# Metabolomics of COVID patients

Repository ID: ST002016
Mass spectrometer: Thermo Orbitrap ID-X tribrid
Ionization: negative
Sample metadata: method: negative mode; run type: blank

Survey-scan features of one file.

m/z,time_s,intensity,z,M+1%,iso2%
199.895,136,3.4e4,-,-,-
211.826,136,2.4e4,-,-,-
170.867,136,1.9e4,-,-,-
208.820,136,1.8e4,-,-,-
319.802,136,1.7e4,-,-,-
125.872,136,1.4e4,-,-,-
163.843,136,5.8e4,-,-,-
288.991,136,2.5e4,-,-,-
344.814,136,2.3e4,-,-,-
322.760,136,1.7e4,-,-,-
301.798,136,1.6e4,-,-,-
203.840,137,4.3e4,-,-,-
314.729,137,3.9e4,-,-,-
243.785,137,2.9e4,-,-,-
200.801,137,2.6e4,-,-,-
232.909,137,2.6e4,-,-,-
162.836,137,4.0e5,1,2,26
102.955,137,1.5e5,-,-,-
118.924,137,9.1e4,-,-,-
123.875,137,2.2e4,-,-,-
125.871,138,4.3e5,1,2,-
161.846,138,5.9e4,-,-,-
187.869,138,4.1e4,-,-,-
129.864,138,4.0e4,-,-,-
165.840,138,1.9e4,-,-,-
197.798,138,1.7e4,-,-,-
176.880,138,1.4e4,-,-,-
195.801,138,1.4e4,-,-,-
223.897,138,2.2e4,-,-,-
355.847,139,1.5e4,-,-,-
159.875,140,2.0e4,-,-,-
219.841,140,2.0e5,-,-,-
231.866,140,3.3e4,-,-,-
267.842,140,3.3e4,-,-,-
182.896,140,1.6e4,-,-,-
177.841,141,4.2e4,-,-,-
312.732,141,3.0e4,-,-,-
221.838,141,1.3e5,-,-,-
199.895,141,2.9e4,-,-,-
189.866,141,2.1e4,-,-,-
187.877,141,1.7e4,-,-,-
124.889,142,1.5e4,-,-,-
161.872,142,1.4e4,-,-,-
184.872,142,1.9e4,-,-,-
281.848,143,1.8e4,-,-,-
213.868,143,1.7e4,-,-,-
205.835,145,6.6e5,-,-,-
215.864,145,3.2e5,-,-,-
217.861,145,2.0e5,1,3,16
275.874,145,4.3e4,-,-,-
199.895,145,2.5e4,-,-,-
181.893,146,6.6e4,-,-,-
153.865,147,2.7e4,-,-,-
279.850,147,1.4e4,-,-,-
370.000,149,6.9e4,-,-,-
144.989,149,1.7e4,-,-,-
325.855,149,1.5e4,-,-,-
261.886,150,1.7e4,-,-,-
134.863,150,1.8e4,-,-,-
100.931,151,5.9e5,-,-,-
136.860,151,1.4e4,-,-,-
235.927,151,1.4e4,-,-,-
163.894,152,3.0e4,-,-,-
112.985,152,1.5e4,-,-,-
135.892,153,1.8e4,-,-,-
117.926,154,4.5e5,-,-,-
100.931,155,7.3e5,-,-,-
96.958,155,2.9e5,-,-,-
78.957,155,9.5e4,-,-,-
136.889,155,5.3e4,-,-,-
134.892,155,1.9e5,-,-,-
370.000,156,6.3e4,-,-,-
97.929,158,5.6e4,-,-,-
117.926,159,4.3e5,-,-,-
119.905,159,3.0e4,-,-,-
235.928,161,1.5e4,-,-,-
199.895,162,1.8e4,-,-,-
348.991,163,2.1e4,-,-,-
116.924,163,1.9e4,-,-,-
199.895,165,1.5e4,-,-,-
114.932,166,1.9e5,-,-,-
339.993,168,2.7e4,-,-,-
184.912,170,7.1e4,-,-,-
78.957,171,1.0e5,-,-,-
370.000,173,6.8e4,-,-,-
184.912,174,7.0e4,-,-,-
114.932,175,2.0e5,-,-,-
235.927,176,1.4e4,-,-,-
303.907,177,1.2e5,-,-,-
184.912,177,7.4e4,-,-,-
100.924,179,1.5e5,-,-,-
370.000,179,6.6e4,-,-,-
311.826,179,3.9e4,-,-,-
116.924,179,2.7e4,-,-,-
166.907,179,2.4e4,-,-,-
418.836,179,1.7e4,-,-,-
346.995,180,4.7e4,-,-,-
289.879,180,2.6e4,-,-,-
145.928,181,3.9e5,-,-,-
114.932,181,1.8e5,-,-,-
158.890,182,2.4e4,-,-,-
233.942,182,3.4e4,-,-,-
217.856,185,2.0e4,-,-,-
78.957,186,9.5e4,-,-,-
370.000,186,6.4e4,-,-,-
356.823,186,6.0e4,-,-,-
394.833,186,1.4e4,-,-,-
469.771,187,1.4e4,-,-,-
324.851,187,1.6e4,-,-,-
458.965,188,2.7e4,-,-,-
114.932,188,1.9e5,-,-,-
257.908,188,8.7e4,-,-,-
350.850,188,3.7e4,-,-,-
96.968,189,8.0e4,-,-,-
117.926,190,5.0e5,-,-,-
78.957,190,9.5e4,-,-,-
378.770,190,3.1e4,-,-,-
116.928,192,8.7e4,1,9,-
285.983,192,3.4e4,-,-,-
392.838,192,1.5e4,-,-,-
184.912,192,7.6e4,-,-,-
235.928,192,1.6e4,-,-,-
157.008,193,3.3e4,-,-,-
329.831,193,6.3e4,-,-,-
397.817,194,2.1e4,-,-,-
116.924,195,3.0e4,-,-,-
424.809,195,4.5e4,-,-,-
370.000,196,6.2e4,-,-,-
482.801,196,2.3e4,-,-,-
167.915,197,2.7e4,-,-,-
235.928,198,1.6e4,-,-,-
239.898,199,2.4e5,-,-,-
285.902,200,1.2e5,1,3,-
78.957,200,9.5e4,-,-,-
420.832,201,1.1e5,-,-,-
370.000,201,5.7e4,-,-,-
370.000,204,5.9e4,-,-,-
184.912,205,7.7e4,-,-,-
370.000,206,6.7e4,-,-,-
235.928,206,1.5e4,-,-,-
353.849,206,1.4e4,-,-,-
143.932,207,2.6e4,-,-,-
112.985,207,1.9e4,-,-,-
353.848,208,1.3e4,-,-,-
78.957,210,8.7e4,-,-,-
183.909,210,6.6e4,-,-,-
116.924,211,3.1e4,-,-,-
307.884,213,2.4e4,-,-,-
237.902,215,1.8e4,-,-,-
488.818,215,4.2e4,-,-,-
101.932,216,1.4e5,-,-,-
240.897,216,1.7e4,-,-,-
326.847,218,3.1e4,-,-,-
97.929,219,7.0e4,-,-,-
275.912,219,3.4e4,-,-,-
78.957,219,9.6e4,-,-,-
114.932,220,2.0e5,-,-,-
130.941,220,1.8e5,-,-,-
118.924,221,1.3e5,-,-,-
311.845,222,2.0e4,-,-,-
235.928,222,1.4e4,-,-,-
335.883,223,3.3e4,-,-,-
492.795,223,1.8e4,-,-,-
370.000,224,6.4e4,-,-,-
101.932,225,1.7e5,-,-,-
309.849,226,4.5e4,-,-,-
370.000,226,6.3e4,-,-,-
370.000,230,6.1e4,-,-,-
145.928,231,4.2e5,-,-,-
101.932,231,1.6e5,-,-,-
235.927,231,1.7e4,-,-,-
158.890,231,2.0e4,-,-,-
99.925,232,4.1e4,-,-,-
99.925,232,3.2e4,-,-,-
116.922,233,2.1e4,-,-,-
114.932,233,2.2e5,-,-,-
117.926,234,5.0e5,-,-,-
114.932,237,1.8e5,-,-,-
98.937,238,6.5e4,-,-,-
353.888,239,3.1e4,-,-,-
370.000,240,5.2e4,-,-,-
101.932,241,1.6e5,-,-,-
145.928,242,4.2e5,-,-,-
297.894,242,2.1e4,-,-,-
353.848,243,1.5e4,-,-,-
370.000,243,5.5e4,-,-,-
391.800,244,1.6e4,-,-,-
78.957,245,8.1e4,-,-,-
126.902,245,1.7e4,-,-,-
235.924,248,1.7e4,-,-,-
235.928,248,1.5e4,-,-,-
184.912,251,8.4e4,-,-,-
101.932,252,1.6e5,-,-,-
118.924,252,1.2e5,-,-,-
370.000,252,5.1e4,-,-,-
446.756,253,2.5e4,-,-,-
78.957,254,8.2e4,-,-,-
97.929,254,7.6e4,-,-,-
145.928,255,4.2e5,-,-,-
130.941,255,2.5e5,-,-,-
96.958,255,2.1e5,-,-,-
235.926,255,1.9e4,-,-,-
259.850,256,2.1e4,-,-,-
130.941,256,2.4e5,-,-,-
370.000,257,5.9e4,-,-,-
99.926,258,1.5e4,-,-,-
235.928,258,1.5e4,-,-,-
130.941,259,2.5e5,-,-,-
97.929,259,7.6e4,-,-,-
89.024,261,2.2e4,-,-,-
437.839,261,1.9e4,-,-,-
130.941,263,2.7e5,-,-,-
259.904,263,1.6e4,-,-,-
116.919,265,2.3e4,-,-,-
100.933,271,3.6e4,-,-,-
112.985,271,2.1e4,-,-,-
116.928,271,8.5e4,1,11,-
99.925,271,3.5e4,-,-,-
114.932,272,2.0e5,-,-,-
78.957,272,8.1e4,-,-,-
184.912,273,7.4e4,-,-,-
130.941,273,2.9e5,-,-,-
114.949,274,5.6e4,-,-,-
195.909,275,2.0e4,-,-,-
421.833,275,1.5e4,-,-,-
370.000,275,5.9e4,-,-,-
205.931,276,3.0e4,-,-,-
114.932,276,2.0e5,-,-,-
375.870,277,3.4e4,-,-,-
369.853,277,2.1e4,-,-,-
235.928,278,1.8e4,-,-,-
78.957,281,7.8e4,-,-,-
114.949,281,5.1e4,-,-,-
184.912,282,7.3e4,-,-,-
370.000,282,4.9e4,-,-,-
379.812,283,2.2e4,-,-,-
101.932,283,1.9e5,-,-,-
78.957,284,7.6e4,-,-,-
97.929,286,8.1e4,-,-,-
116.919,286,2.4e4,-,-,-
370.000,287,4.4e4,-,-,-
78.957,287,7.2e4,-,-,-
96.958,287,1.9e5,-,-,-
101.932,287,1.8e5,-,-,-
112.985,288,1.9e4,-,-,-
370.000,290,4.9e4,-,-,-
291.877,290,4.4e4,-,-,-
443.856,292,1.7e4,-,-,-
370.000,292,5.2e4,-,-,-
184.912,292,8.2e4,-,-,-
89.023,293,2.7e4,-,-,-
78.957,295,7.7e4,-,-,-
89.024,296,2.8e4,-,-,-
370.000,297,4.9e4,-,-,-
184.912,298,8.1e4,-,-,-
371.893,299,6.6e4,-,-,-
96.958,300,1.8e5,-,-,-
89.024,300,2.1e4,-,-,-
184.912,302,7.5e4,-,-,-
370.000,302,4.4e4,-,-,-
78.957,302,8.3e4,-,-,-
370.000,304,5.2e4,-,-,-
114.932,305,2.1e5,-,-,-
101.932,305,2.0e5,-,-,-
184.912,305,7.8e4,-,-,-
89.024,307,2.6e4,-,-,-
114.949,307,4.9e4,-,-,-
184.912,310,7.8e4,-,-,-
96.958,310,1.7e5,-,-,-
207.927,312,5.0e5,-,-,-
370.000,313,4.0e4,-,-,-
97.929,314,8.3e4,-,-,-
330.831,315,1.4e4,-,-,-
370.000,316,4.4e4,-,-,-
184.912,316,7.8e4,-,-,-
187.003,316,2.7e4,-,-,-
130.941,317,3.8e5,-,-,-
370.000,318,4.6e4,-,-,-
184.912,319,8.3e4,-,-,-
235.928,319,1.5e4,-,-,-
235.928,319,1.4e4,-,-,-
148.949,321,1.5e4,-,-,-
407.863,321,1.5e4,-,-,-
235.928,324,1.3e4,-,-,-
116.928,324,6.7e4,-,-,-
370.000,324,4.6e4,-,-,-
427.849,325,2.2e4,-,-,-
96.958,326,1.7e5,-,-,-
365.876,328,8.7e4,-,-,-
207.927,328,4.9e5,-,-,-
118.924,329,1.3e5,-,-,-
370.000,329,4.5e4,-,-,-
98.937,332,8.8e4,-,-,-
433.862,332,3.1e4,-,-,-
118.924,332,1.4e5,1,3,-
218.977,332,3.2e4,-,-,-
96.958,334,1.6e5,-,-,-
114.949,334,4.2e4,-,-,-
235.924,335,1.7e4,-,-,-
235.927,335,1.5e4,-,-,-
370.000,337,4.7e4,-,-,-
252.898,338,2.5e4,-,-,-
101.932,343,2.2e5,-,-,-
96.958,343,1.6e5,-,-,-
114.932,344,2.1e5,-,-,-
114.949,344,4.0e4,-,-,-
235.924,345,1.6e4,-,-,-
205.931,347,2.1e4,-,-,-
112.985,347,2.2e4,-,-,-
370.000,348,4.2e4,-,-,-
117.926,352,4.8e5,-,-,-
370.000,352,4.0e4,-,-,-
439.879,353,2.5e4,-,-,-
101.939,355,3.6e4,-,-,-
130.941,356,4.6e5,-,-,-
96.958,356,1.4e5,-,-,-
205.931,356,2.4e4,-,-,-
96.958,358,1.3e5,-,-,-
148.949,358,1.5e4,-,-,-
370.000,359,4.1e4,-,-,-
114.949,360,3.6e4,-,-,-
97.929,362,9.1e4,-,-,-
114.949,363,3.8e4,-,-,-
377.835,363,2.3e4,-,-,-
101.932,364,2.3e5,-,-,-
96.958,364,1.4e5,-,-,-
207.927,365,4.5e5,-,-,-
184.912,366,7.7e4,-,-,-
256.841,366,2.3e4,-,-,-
96.958,367,1.4e5,-,-,-
144.920,368,6.4e5,1,1,-
184.912,368,7.6e4,-,-,-
370.000,369,4.3e4,-,-,-
235.924,370,1.7e4,-,-,-
99.925,370,5.5e4,-,-,-
98.937,371,9.0e4,-,-,-
370.000,371,3.8e4,-,-,-
100.933,372,5.1e4,-,-,-
96.958,372,1.3e5,-,-,-
114.949,372,3.9e4,-,-,-
114.949,376,3.7e4,-,-,-
359.863,377,3.5e4,-,-,-
130.941,377,5.0e5,-,-,-
176.994,377,1.5e4,-,-,-
184.912,378,8.5e4,-,-,-
114.949,378,3.4e4,-,-,-
370.000,379,3.7e4,-,-,-
130.941,380,5.3e5,-,-,-
96.958,380,1.4e5,-,-,-
114.949,381,3.5e4,-,-,-
96.958,382,1.3e5,-,-,-
370.000,384,3.5e4,-,-,-
148.949,384,1.8e4,-,-,-
370.000,386,3.3e4,-,-,-
116.923,386,2.6e4,-,-,-
307.849,388,4.1e4,-,-,-
97.929,389,9.4e4,-,-,-
370.000,391,3.4e4,-,-,-
207.927,394,3.8e5,-,-,-
174.860,396,1.6e4,-,-,-
406.853,397,1.5e4,-,-,-
97.929,398,1.1e5,-,-,-
114.949,398,3.2e4,-,-,-
370.000,399,3.4e4,-,-,-
130.941,399,5.6e5,-,-,-
130.941,403,5.6e5,-,-,-
370.000,403,3.6e4,-,-,-
101.932,403,2.3e5,-,-,-
148.949,405,1.6e4,-,-,-
114.949,405,3.1e4,-,-,-
89.024,405,2.1e4,-,-,-
370.000,407,3.6e4,-,-,-
114.949,407,3.4e4,-,-,-
97.929,408,9.1e4,-,-,-
145.928,408,3.8e5,-,-,-
207.927,408,3.6e5,-,-,-
96.958,408,1.2e5,-,-,-
206.968,409,1.5e4,-,-,-
370.000,410,3.3e4,-,-,-
112.985,410,2.1e4,-,-,-
89.024,410,1.6e4,-,-,-
184.912,412,8.0e4,-,-,-
114.949,412,3.0e4,-,-,-
370.000,412,2.7e4,-,-,-
117.927,413,1.3e4,-,-,-
370.000,414,3.1e4,-,-,-
148.949,415,1.6e4,-,-,-
207.927,416,3.7e5,-,-,-
370.000,417,3.8e4,-,-,-
205.931,418,2.3e4,-,-,-
89.024,420,2.3e4,-,-,-
235.928,420,1.4e4,-,-,-
144.042,421,2.3e4,-,-,-
207.927,423,3.5e5,-,-,-
148.949,424,1.7e4,-,-,-
370.000,426,3.4e4,-,-,-
89.023,427,7.3e5,-,-,-
97.929,427,9.5e4,-,-,-
114.949,428,2.9e4,1,14,-
96.958,428,1.0e5,-,-,-
